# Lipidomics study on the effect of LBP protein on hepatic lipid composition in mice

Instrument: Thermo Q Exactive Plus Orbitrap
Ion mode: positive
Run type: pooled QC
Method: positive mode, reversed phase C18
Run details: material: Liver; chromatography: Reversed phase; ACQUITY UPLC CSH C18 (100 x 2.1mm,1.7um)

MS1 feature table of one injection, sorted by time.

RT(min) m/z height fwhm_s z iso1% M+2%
10.93 818.564 2.3e6 5 1 48 -
10.93 736.585 2.0e6 10 - - -
10.93 716.521 1.6e6 7 - - -
10.93 817.679 1.5e6 4 - - -
10.93 1558.170 1.1e6 6 1 78 -
10.93 570.528 9.9e5 4 - - -
10.95 833.650 1.1e7 7 1 56 14
10.95 780.625 1.9e6 6 - - -
10.95 824.610 1.2e6 5 - - -
10.96 1602.240 1.5e6 10 - - -
10.96 803.662 1.5e6 5 - - -
10.96 764.573 9.7e5 7 - - -
10.96 1209.730 8.9e5 5 - - -
10.96 203.660 8.6e5 4 - - -
10.98 836.611 7.7e6 7 1 45 -
10.98 844.642 7.1e6 8 1 65 -
10.98 812.610 5.5e6 9 1 42 -
10.98 807.635 3.1e6 6 1 56 -
10.98 798.635 2.9e6 6 1 59 -
10.98 438.466 1.4e6 5 - - -
10.98 203.655 1.3e6 9 - - -
11.00 672.556 1.2e7 5 1 46 -
11.00 890.661 2.7e6 7 - - -
11.00 822.596 2.6e6 12 1 74 -
11.00 737.587 1.1e6 10 - - -
11.00 1230.788 1.0e6 8 - - -
11.02 538.519 5.5e6 6 1 30 -
11.02 301.216 1.2e6 6 - - -
11.04 1208.000 1.6e7 6 1 77 35
11.04 824.653 3.0e6 7 1 56 -
11.04 267.210 2.7e6 6 - - -
11.04 872.650 1.7e6 5 - - -
11.04 610.278 1.6e6 4 - - -
11.04 523.449 1.3e6 4 - - -
11.04 810.634 8.6e5 5 - - -
11.06 730.573 7.2e6 5 1 42 -
11.06 263.236 6.9e6 9 - - -
11.06 1181.037 4.9e6 4 1 86 -
11.06 698.570 4.7e6 8 1 49 -
11.06 610.817 2.6e6 5 - - -
11.06 680.478 2.4e6 19 - - -
11.06 245.226 2.2e6 8 - - -
11.06 339.279 2.2e6 4 - - -
11.06 301.223 2.0e6 19 - - -
11.06 282.279 1.6e6 5 - - -
11.07 840.646 1.0e7 7 1 44 14
11.07 846.636 9.9e6 7 1 60 -
11.07 264.268 4.0e6 5 - - -
11.07 530.528 3.2e6 6 1 50 -
11.07 610.464 2.5e6 5 - - -
11.09 778.572 1.3e7 6 1 51 -
11.09 1234.017 7.0e6 4 1 91 40
11.09 828.646 3.2e6 6 - - -
11.09 793.612 2.8e6 7 1 52 -
11.09 1207.053 2.3e6 8 1 75 -
11.10 720.554 1.4e7 6 1 40 16
11.12 637.477 3.2e6 5 - - -
11.12 301.231 2.6e6 7 - - -
11.12 282.914 1.9e6 7 - - -
11.12 265.252 1.9e6 4 - - -
11.13 1260.031 1.3e7 7 1 91 45
11.13 637.508 7.3e6 6 - - -
11.13 665.589 5.7e6 21 1 26 -
11.15 636.636 5.2e6 6 - - -
11.15 636.457 2.8e6 6 - - -
11.15 852.647 1.3e6 5 - - -
11.17 754.574 5.8e6 10 1 52 -
11.17 806.650 2.4e6 13 - - -
11.21 605.550 4.0e6 6 1 37 -
11.21 1492.129 2.5e6 4 1 91 -
11.21 782.647 2.1e6 4 - - -
11.21 842.653 1.0e6 5 - - -
11.22 592.566 1.5e7 5 1 43 10
11.22 756.633 1.1e7 5 1 53 16
11.22 822.599 8.5e6 6 1 52 24
11.22 574.554 8.0e6 5 1 39 10
11.22 665.510 6.4e6 6 1 45 -
11.22 787.667 4.7e6 5 1 35 -
11.22 766.573 4.2e6 5 1 55 -
11.22 874.666 3.3e6 6 1 84 -
11.22 778.616 3.3e6 7 1 59 -
11.22 614.547 3.0e6 5 1 43 -
11.22 717.540 2.7e6 5 1 66 -
11.22 674.570 2.4e6 7 - - -
11.22 874.781 2.3e6 23 1 60 -
11.22 774.656 1.8e6 5 - - -
11.22 681.484 1.6e6 9 - - -
11.22 684.203 1.2e6 16 - - -
11.22 716.558 1.2e6 6 - - -
11.22 1542.145 1.0e6 4 - - -
11.22 807.650 9.9e5 9 - - -
11.22 600.508 9.9e5 7 - - -
11.22 1230.788 8.1e5 20 1 112 -
11.24 618.582 1.5e7 6 1 42 11
11.24 834.599 1.4e7 7 1 53 -
11.24 761.651 1.0e7 7 1 43 13
11.24 600.571 5.2e6 6 1 60 -
11.24 780.588 4.4e6 7 1 70 -
11.24 832.663 2.8e6 9 1 71 33
11.24 738.626 2.0e6 5 - - -
11.24 735.571 2.0e6 22 - - -
11.24 765.525 1.9e6 16 - - -
11.24 675.574 1.8e6 4 - - -
11.24 641.563 1.5e6 5 - - -
11.24 716.523 1.3e6 9 - - -
11.24 818.565 1.3e6 7 1 68 -
11.24 387.288 1.2e6 7 - - -
11.24 682.539 1.2e6 21 - - -
11.24 872.769 1.1e6 18 1 76 -
11.24 651.534 1.0e6 5 - - -
11.24 1311.051 8.9e5 5 - - -
11.24 836.542 8.8e5 37 - - -
11.24 655.567 8.5e5 5 - - -
11.26 714.600 7.5e6 8 1 49 12
11.26 669.543 4.5e6 7 1 48 -
11.26 707.500 3.6e6 6 1 62 -
11.26 365.304 1.9e6 7 - - -
11.26 1147.324 1.8e6 4 - - -
11.26 1146.325 1.5e6 4 - - -
11.26 1286.046 1.2e6 4 - - -
11.28 824.651 6.1e6 9 1 51 -
11.28 710.593 4.0e6 5 1 58 -
11.28 523.450 2.4e6 6 1 44 -
11.28 541.460 2.4e6 6 1 44 -
11.30 1484.917 9.7e6 5 1 73 38
11.30 1501.944 2.9e6 7 1 83 51
11.30 267.210 1.0e6 9 - - -
11.30 586.518 9.9e5 5 - - -
11.30 958.719 8.5e5 6 - - -
11.32 676.529 3.0e6 6 1 38 -
11.32 1506.897 1.8e6 5 1 86 38
11.32 269.226 1.0e6 8 - - -
11.33 776.615 1.1e7 8 1 45 -
11.33 808.664 7.9e6 7 1 50 16
11.33 746.605 3.5e6 8 1 43 -
11.33 738.602 2.7e6 5 1 43 -
11.33 818.641 2.4e6 7 1 67 -
11.33 830.646 2.3e6 7 1 49 -
11.33 790.657 1.0e6 5 1 62 -
11.33 1146.772 8.7e5 6 1 97 -
11.35 644.597 1.5e7 5 1 47 12
11.35 821.649 9.5e6 6 - - -
11.35 626.587 4.2e6 6 1 58 15
11.35 666.578 3.5e6 5 1 47 -
11.35 736.608 2.2e6 6 1 50 -
11.35 990.746 1.7e6 4 1 53 -
11.35 864.646 1.6e6 7 1 47 -
11.35 900.682 1.3e6 5 1 83 -
11.35 200.164 8.7e5 6 - - -
11.37 813.682 1.1e7 8 1 53 16
11.37 932.702 2.0e6 7 1 54 -
11.37 1287.049 8.6e5 7 1 40 -
11.37 764.639 8.2e5 7 - - -
11.39 805.677 1.4e7 6 1 54 16
11.39 648.556 1.3e7 6 1 46 13
11.39 795.634 9.3e6 7 1 42 13
11.39 645.545 8.8e6 6 1 51 12
11.39 683.501 6.6e6 7 1 48 11
11.39 653.511 3.0e6 6 1 57 -
11.39 363.289 2.6e6 7 1 31 -
11.39 772.620 1.6e6 10 - - -
11.39 782.649 1.5e6 7 1 36 -
11.39 690.567 1.1e6 6 - - -
11.39 327.289 8.3e5 8 - - -
11.40 840.646 8.7e6 8 1 52 15
11.40 690.603 6.2e6 8 1 46 14
11.40 830.605 5.8e6 6 1 54 -
11.40 674.571 4.6e6 7 1 52 19
11.40 603.495 3.4e6 7 1 43 -
11.40 598.540 3.3e6 7 1 39 -
11.40 679.526 1.0e6 8 1 52 -
11.42 822.635 1.1e7 6 1 59 -
11.42 627.534 3.4e6 10 1 42 15
11.42 1265.843 9.2e5 6 1 70 -
11.44 644.561 4.8e6 5 1 38 -
11.44 826.570 1.6e6 6 1 51 -
11.44 649.517 1.2e6 6 1 36 -
11.44 658.577 9.5e5 5 - - -
11.44 668.654 8.5e5 5 - - -
11.44 700.588 8.4e5 11 1 53 -
11.46 866.662 9.3e6 7 1 55 19
11.46 852.645 1.8e6 6 - - -
11.46 1175.812 1.5e6 5 1 57 27
11.46 802.571 1.4e6 6 1 75 -
11.46 829.682 1.3e6 9 1 54 -
11.46 1197.795 1.0e6 5 1 63 -
11.48 568.565 1.5e7 6 1 42 8
11.48 629.512 6.5e6 7 1 43 9
11.48 825.685 3.0e6 7 1 66 -
11.48 670.577 2.8e6 6 1 51 -
11.48 590.548 2.4e6 6 - - -
11.48 653.550 1.3e6 5 - - -
11.48 565.565 1.3e6 6 1 50 -
11.48 580.565 1.1e6 7 - - -
11.48 645.485 1.1e6 7 - - -
11.48 675.532 8.6e5 5 - - -
11.50 754.573 2.2e6 7 1 62 -
11.50 770.602 2.1e6 7 1 46 -
11.50 780.551 1.4e6 27 - - -
11.53 803.665 1.6e6 7 1 49 -
